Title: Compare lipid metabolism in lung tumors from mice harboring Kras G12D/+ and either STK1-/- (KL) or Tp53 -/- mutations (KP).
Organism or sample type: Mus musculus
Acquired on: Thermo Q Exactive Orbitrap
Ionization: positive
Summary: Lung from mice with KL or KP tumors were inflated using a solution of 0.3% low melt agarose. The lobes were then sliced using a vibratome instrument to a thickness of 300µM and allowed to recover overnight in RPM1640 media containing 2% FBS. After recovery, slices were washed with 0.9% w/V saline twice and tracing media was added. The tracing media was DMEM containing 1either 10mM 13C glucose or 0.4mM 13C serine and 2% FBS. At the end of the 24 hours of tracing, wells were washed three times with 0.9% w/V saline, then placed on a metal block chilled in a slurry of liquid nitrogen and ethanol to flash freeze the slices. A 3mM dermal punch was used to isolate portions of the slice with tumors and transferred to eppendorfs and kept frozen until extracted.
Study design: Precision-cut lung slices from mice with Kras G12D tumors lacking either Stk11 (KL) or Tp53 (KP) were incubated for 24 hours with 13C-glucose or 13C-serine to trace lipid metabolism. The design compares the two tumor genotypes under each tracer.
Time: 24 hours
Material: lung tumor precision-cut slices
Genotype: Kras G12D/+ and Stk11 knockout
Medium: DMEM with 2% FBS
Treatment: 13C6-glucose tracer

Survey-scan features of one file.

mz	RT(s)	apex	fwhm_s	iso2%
1490.190	758	3.8e6	5	-
575.540	758	2.3e6	4	-
760.654	758	2.2e6	4	-
1540.206	758	2.2e6	9	-
956.807	758	1.7e6	12	-
808.622	758	1.5e6	9	-
1473.146	758	1.3e6	4	-
716.592	758	1.2e6	6	-
1484.107	758	9.9e5	4	-
611.535	759	7.1e6	6	-
1448.142	759	4.3e6	5	43
873.764	759	3.8e6	17	-
576.498	759	3.8e6	5	-
540.503	759	3.4e6	5	-
828.783	759	2.0e6	9	-
1521.109	759	1.3e6	10	91
844.605	759	9.7e5	10	-
1426.064	759	9.3e5	5	-
1492.204	759	7.7e6	5	47
573.488	759	6.7e6	6	-
761.657	759	6.1e6	6	102
756.638	759	4.4e6	6	-
771.689	759	3.2e6	6	-
765.667	759	2.9e6	5	-
767.676	759	2.5e6	5	95
775.703	759	1.9e6	6	60
1476.079	759	9.7e5	3	-
594.508	759	9.6e5	12	-
757.643	760	5.8e6	7	-
1498.158	760	3.3e6	5	56
755.636	760	2.7e6	7	-
754.632	760	2.2e6	5	-
692.524	760	1.5e6	6	-
689.514	760	1.3e6	6	-
1558.215	760	6.2e6	5	57
732.590	760	3.6e6	14	-
773.696	760	2.5e6	6	-
753.629	760	2.2e6	7	-
1564.165	760	1.5e6	13	79
1473.105	760	1.3e6	6	-
